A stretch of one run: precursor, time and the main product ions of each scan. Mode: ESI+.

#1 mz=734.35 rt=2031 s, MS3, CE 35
[676.7359, 1.000]

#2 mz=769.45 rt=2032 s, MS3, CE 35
[672.5566, 1.000]
[721.3202, 0.844]
[760.6385, 0.370]
[755.8232, 0.309]
[734.0131, 0.240]
[547.1761, 0.162]
[575.5248, 0.154]
[498.6284, 0.142]
[595.5128, 0.130]
[550.4341, 0.115]
[663.4333, 0.103]
[479.3334, 0.098]
[417.7666, 0.076]
[693.2892, 0.070]

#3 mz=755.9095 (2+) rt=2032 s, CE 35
[698.7138, 1.000]
[950.5084, 0.921]
[561.3893, 0.752]
[1047.6278, 0.514]
[621.7279, 0.475]
[852.8101, 0.438]
[717.5495, 0.381]
[658.3704, 0.365]
[951.5674, 0.365]
[464.3922, 0.362]
[407.3088, 0.330]
[901.5234, 0.326]
[1075.4893, 0.306]
[659.5064, 0.294]

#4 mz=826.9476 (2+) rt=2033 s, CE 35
[1103.6276, 1.000]
[550.3796, 0.786]
[1104.6447, 0.646]
[551.4517, 0.293]
[769.6737, 0.269]
[692.6571, 0.250]
[743.2740, 0.165]
[1105.6154, 0.154]
[898.5622, 0.145]
[770.3627, 0.141]
[561.3196, 0.140]
[995.5710, 0.106]
[693.5770, 0.102]
[755.4351, 0.096]

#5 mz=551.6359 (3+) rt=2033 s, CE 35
[769.6257, 1.000]
[692.6285, 0.695]
[734.2032, 0.594]
[743.1319, 0.370]
[462.0255, 0.313]
[513.3560, 0.306]
[429.7466, 0.280]
[644.1161, 0.273]
[397.3560, 0.181]
[489.9896, 0.101]
[595.6469, 0.082]
[685.5510, 0.074]
[743.9899, 0.061]
[367.3557, 0.052]

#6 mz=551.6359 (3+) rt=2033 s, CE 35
[769.7167, 1.000]
[692.7250, 0.730]
[734.2266, 0.525]
[743.1805, 0.359]
[429.6759, 0.354]
[462.0025, 0.266]
[644.1622, 0.266]
[513.4296, 0.258]
[770.5445, 0.107]
[685.7982, 0.107]
[744.1280, 0.103]
[397.2308, 0.101]
[494.3618, 0.089]
[489.8522, 0.086]

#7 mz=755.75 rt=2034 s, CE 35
[561.2755, 1.000]
[658.4662, 0.930]
[698.6302, 0.772]
[407.3578, 0.524]
[464.3516, 0.394]
[717.1345, 0.382]
[659.5594, 0.373]
[621.5146, 0.296]
[711.3268, 0.269]
[573.1856, 0.169]
[408.3862, 0.166]
[349.3234, 0.165]
[707.0811, 0.160]
[446.2850, 0.151]

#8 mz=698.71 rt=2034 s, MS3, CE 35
[601.6624, 1.000]
[649.9265, 0.377]
[682.5753, 0.164]
[641.6284, 0.133]
[650.7325, 0.131]
[524.5320, 0.127]
[427.9543, 0.097]
[560.4561, 0.096]
[536.7936, 0.078]
[476.4877, 0.077]
[677.4462, 0.065]
[369.5989, 0.052]
[637.5782, 0.045]
[604.4721, 0.038]

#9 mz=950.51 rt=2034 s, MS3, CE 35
[922.6865, 1.000]
[902.2067, 0.176]
[933.2906, 0.175]
[887.1254, 0.151]
[659.0941, 0.131]
[650.5158, 0.125]
[853.1699, 0.121]
[904.5744, 0.117]
[747.6115, 0.077]
[844.4079, 0.058]
[905.4839, 0.056]
[585.1619, 0.046]
[606.4619, 0.046]
[739.6682, 0.045]

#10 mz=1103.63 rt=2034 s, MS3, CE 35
[561.3814, 1.000]
[909.5360, 0.763]
[1006.6570, 0.712]
[755.5757, 0.470]
[658.4540, 0.379]
[367.2402, 0.299]
[1085.5688, 0.190]
[464.4868, 0.179]
[988.6681, 0.129]
[543.4148, 0.102]
[446.4522, 0.094]
[812.4890, 0.086]
[910.1978, 0.070]
[737.5154, 0.070]

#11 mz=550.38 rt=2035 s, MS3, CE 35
[522.4606, 1.000]
[437.2648, 0.869]
[532.3599, 0.792]
[533.4568, 0.717]
[508.3347, 0.380]
[382.2049, 0.342]
[479.4026, 0.312]
[394.1508, 0.280]
[505.4191, 0.247]
[490.3489, 0.212]
[463.4076, 0.200]
[323.3716, 0.177]
[365.2732, 0.160]
[491.5453, 0.122]

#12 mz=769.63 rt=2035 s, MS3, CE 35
[721.2610, 1.000]
[672.4374, 0.538]
[498.6832, 0.480]
[623.9689, 0.371]
[673.0375, 0.343]
[734.1216, 0.258]
[584.8095, 0.236]
[705.7211, 0.195]
[499.3676, 0.173]
[756.0628, 0.141]
[479.8804, 0.133]
[446.2448, 0.121]
[581.4538, 0.117]
[382.4905, 0.115]

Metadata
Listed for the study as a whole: food metagenome, blank sample
Mass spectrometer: LTQ-FT (Thermo Fisher Scientific)
Sample: organism: food metagenome; food: Pork sausage Vienna
Data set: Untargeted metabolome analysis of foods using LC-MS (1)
